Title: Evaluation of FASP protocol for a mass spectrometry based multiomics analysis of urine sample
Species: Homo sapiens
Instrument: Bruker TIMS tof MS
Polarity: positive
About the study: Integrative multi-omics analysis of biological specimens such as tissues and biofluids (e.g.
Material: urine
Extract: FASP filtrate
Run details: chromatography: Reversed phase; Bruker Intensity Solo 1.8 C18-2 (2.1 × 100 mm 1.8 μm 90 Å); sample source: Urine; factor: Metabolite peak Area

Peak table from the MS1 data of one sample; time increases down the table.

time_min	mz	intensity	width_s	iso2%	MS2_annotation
5.70	125.106	1.1e4	6	-
5.71	209.125	1.1e4	5	-
5.72	129.053	5.0e4	6	-
5.72	305.083	3.5e4	6	4
5.72	327.064	2.6e4	6	3
5.72	875.350	1.4e4	5	15
5.73	296.145	1.1e5	4	2	C15H22NO5+
5.73	274.089	1.1e4	5	-
5.75	304.171	6.3e4	6	3	C14H26NO6+
5.76	290.156	1.7e4	4	-
5.77	314.156	1.3e4	5	-
5.77	331.219	1.1e4	4	-
5.79	197.064	1.1e5	5	1	C7H9N4O3+
5.79	298.093	2.0e4	3	-
5.79	256.126	1.7e4	5	-
5.79	276.177	1.5e4	3	-
5.79	140.044	1.1e4	6	-	C5H6N3O2+
5.80	356.129	1.4e4	6	-	C16H22NO8+
5.80	180.100	1.0e4	5	-
5.81	393.218	2.1e4	6	3
5.82	196.058	2.5e4	6	-
5.82	292.151	1.2e4	4	-
5.82	324.188	1.5e4	4	-
5.82	254.099	1.3e4	6	-	C12H16NO5+
5.84	261.128	2.3e4	4	-
5.84	239.146	1.9e4	5	-	C10H23O6+
5.84	121.027	1.2e4	6	-
5.84	195.110	1.1e4	5	-
5.85	304.146	5.5e4	5	3	C12H22N3O6+
5.85	338.083	4.3e4	6	-
5.85	281.146	1.5e4	4	-
5.86	286.136	1.2e4	6	-
5.89	247.126	7.5e4	6	2	C10H19N2O5+
5.89	201.121	1.9e4	6	-
5.89	132.100	1.1e4	6	-
5.89	229.115	1.0e4	6	-
5.90	261.141	4.9e4	5	-
5.90	296.145	3.8e4	4	3
5.90	316.171	3.0e4	4	-
5.92	188.068	2.1e5	4	1
5.92	146.058	6.1e4	4	-	C9H8NO+
5.92	144.079	3.0e4	4	-
5.92	91.053	2.3e4	4	-	C7H7+
5.92	115.052	1.6e4	4	-
5.92	170.058	1.4e4	4	-
5.92	326.155	1.3e4	4	-
5.92	89.038	1.3e4	4	-
5.92	117.056	1.2e4	4	-
5.92	63.022	1.1e4	4	-
5.93	118.063	3.7e4	4	-	C8H8N+
5.93	143.071	1.3e4	4	-
5.94	205.094	1.4e5	5	1	C11H13N2O2+
5.95	530.170	4.4e4	3	8
5.95	302.192	1.3e4	4	-	CAR 8:1;O, C15H27NO5 [M+H]+
5.96	244.151	1.2e5	4	2	CAR 5:1, C12H21NO4 [M+H]+
5.96	185.078	1.7e4	4	-
5.97	295.162	1.1e4	5	-
5.98	281.109	2.7e4	6	-
5.98	330.078	1.9e4	5	5
5.98	124.049	1.1e4	5	-
5.99	181.070	9.5e4	5	-
5.99	326.083	4.7e4	5	4
5.99	150.053	4.1e4	10	-
5.99	348.065	3.7e4	10	-
5.99	197.053	1.2e4	6	-
5.99	120.043	1.0e4	7	-	C7H6NO+
6.00	288.177	3.3e4	9	4
6.00	195.074	2.8e4	6	-	C9H11N2O3+
6.00	132.043	2.6e4	10	-
6.01	326.033	4.5e4	5	10
6.01	257.183	1.9e4	4	-
6.05	261.141	1.3e4	5	-
6.06	413.136	1.2e5	5	4
6.06	281.096	1.1e5	5	2
6.06	369.077	1.0e4	5	-
6.07	255.131	1.3e4	6	-
6.09	354.150	4.1e4	4	4	C17H24NO7+
6.09	169.047	1.3e4	6	-
6.09	367.059	1.2e4	6	-
6.14	281.109	4.1e4	5	-	C13H17N2O5+
6.14	196.058	3.9e4	6	2	C9H10NO4+
6.14	316.171	1.7e4	5	-
6.14	342.082	1.3e4	6	-
6.14	346.218	1.3e4	4	-
6.15	211.080	1.6e4	5	-
6.16	340.098	4.6e4	6	5	C15H18NO8+
6.16	85.027	1.3e4	5	-
6.16	121.027	1.3e4	6	-	C7H5O2+
6.16	386.187	1.1e4	5	-
6.17	246.167	2.9e5	5	2	C12H24NO4+
6.17	283.171	6.9e4	5	-
6.17	187.094	2.0e4	5	-
6.17	300.198	1.3e4	5	-
6.17	310.088	1.0e4	7	-
6.17	305.153	4.2e4	5	4
6.20	211.055	3.4e4	5	-
6.21	206.042	1.2e4	10	-	C10H8NO4+
6.23	254.172	1.1e4	4	-
6.25	151.037	1.5e5	6	1
6.25	226.068	1.3e5	6	2	C10H12NO5+
